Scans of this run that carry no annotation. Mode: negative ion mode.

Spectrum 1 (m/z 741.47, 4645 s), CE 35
505.40:100 506.42:56 277.49:14 696.33:6 724.10:4 510.43:3 724.82:3

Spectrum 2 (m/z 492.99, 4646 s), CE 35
456.27:100 454.23:50 457.24:31 455.35:10 474.73:7 446.37:3

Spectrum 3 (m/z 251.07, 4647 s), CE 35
251.10:100 223.28:13 207.15:10 209.21:6 222.40:6 233.26:5 208.15:4 206.12:4 235.24:3 215.29:2

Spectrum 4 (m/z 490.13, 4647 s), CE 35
454.24:100 452.31:4

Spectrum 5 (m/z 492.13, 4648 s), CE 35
456.31:100 454.26:52 455.35:44 445.43:8

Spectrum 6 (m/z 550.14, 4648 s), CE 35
456.29:100 221.94:60 516.19:34 514.15:17 534.17:12 219.87:10 534.95:9 506.19:6 454.20:6 203.87:6

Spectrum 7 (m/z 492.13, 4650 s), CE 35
456.37:100 454.26:55 455.35:46 445.45:6

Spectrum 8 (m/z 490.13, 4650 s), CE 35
454.24:100 443.51:4

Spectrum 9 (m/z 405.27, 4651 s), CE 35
389.38:100 343.30:33 361.25:25 311.04:11 388.77:10 329.35:3

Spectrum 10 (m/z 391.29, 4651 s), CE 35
345.25:100 373.37:28 327.38:19 356.12:10 305.04:10 372.54:8 337.25:7 295.18:7 345.94:6 303.38:6

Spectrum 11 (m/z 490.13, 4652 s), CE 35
454.33:100

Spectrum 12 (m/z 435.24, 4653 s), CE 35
417.25:100 399.12:38 390.90:29 389.19:24 391.75:24 331.05:23 352.53:15 418.25:15 367.31:14 419.62:13

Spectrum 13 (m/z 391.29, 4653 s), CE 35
345.23:100 373.20:23 327.35:20 337.23:9 355.27:6 370.83:4 374.07:3

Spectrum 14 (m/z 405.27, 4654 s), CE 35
389.35:100 361.08:19 343.40:15 311.05:13 329.30:8 363.18:4

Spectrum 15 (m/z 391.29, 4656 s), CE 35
345.31:100 373.32:27 327.24:19 337.27:13 305.04:7 371.38:6 343.15:6 355.29:5 335.90:4 348.17:4

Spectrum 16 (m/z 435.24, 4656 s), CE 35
417.11:100 389.28:84 415.18:55 391.04:51 371.29:44 282.15:32 335.30:30 426.49:25 397.21:24 233.03:22

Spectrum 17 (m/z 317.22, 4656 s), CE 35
299.26:100

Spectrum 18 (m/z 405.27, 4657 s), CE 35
389.33:100 343.34:27 311.05:13 361.02:11 361.62:5 329.40:5

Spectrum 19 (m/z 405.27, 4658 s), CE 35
359.25:100 341.39:28 387.45:14 386.80:5

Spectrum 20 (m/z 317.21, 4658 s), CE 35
299.23:100

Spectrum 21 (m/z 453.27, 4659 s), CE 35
407.35:100 435.10:9

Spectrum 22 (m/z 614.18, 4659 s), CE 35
570.38:100 399.38:72 597.31:46 561.05:45 595.21:41 571.03:38 596.34:35 569.41:34 525.41:28 555.44:24

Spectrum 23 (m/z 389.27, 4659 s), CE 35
371.31:100 343.13:21 372.41:19 373.34:12 301.17:10 353.05:8 233.24:7 261.16:7 303.26:6 345.06:6

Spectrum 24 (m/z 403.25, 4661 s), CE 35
357.27:100 339.37:89 384.81:31 387.42:22 385.51:20 359.50:9 289.07:6 343.18:5 271.31:4 315.48:4

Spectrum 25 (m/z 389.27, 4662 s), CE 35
371.32:100 372.28:31 289.30:26 343.07:19 303.36:13 261.24:11 275.28:9 233.24:8 373.43:8 247.23:7

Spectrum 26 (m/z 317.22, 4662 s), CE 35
299.36:100 301.25:4

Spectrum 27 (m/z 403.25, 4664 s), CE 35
357.17:100 339.30:79 385.29:25 335.04:7 229.07:6 383.06:6 387.42:5 369.45:4 339.90:4 366.83:4

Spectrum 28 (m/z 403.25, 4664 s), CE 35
359.24:100 341.41:23 387.29:18

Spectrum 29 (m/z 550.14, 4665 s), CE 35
454.19:100 219.89:69 514.30:24 201.80:13 513.57:7 503.85:4

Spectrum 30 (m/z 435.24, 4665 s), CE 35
417.46:100 389.22:85 416.54:64 399.20:55 371.26:49 321.60:30 339.41:27 373.36:26 415.10:25 341.54:21

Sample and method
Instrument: LTQ-FT (Thermo Fisher Scientific)
Sample: a blank or control run
Project: LC-MS analysis of parsley
Repository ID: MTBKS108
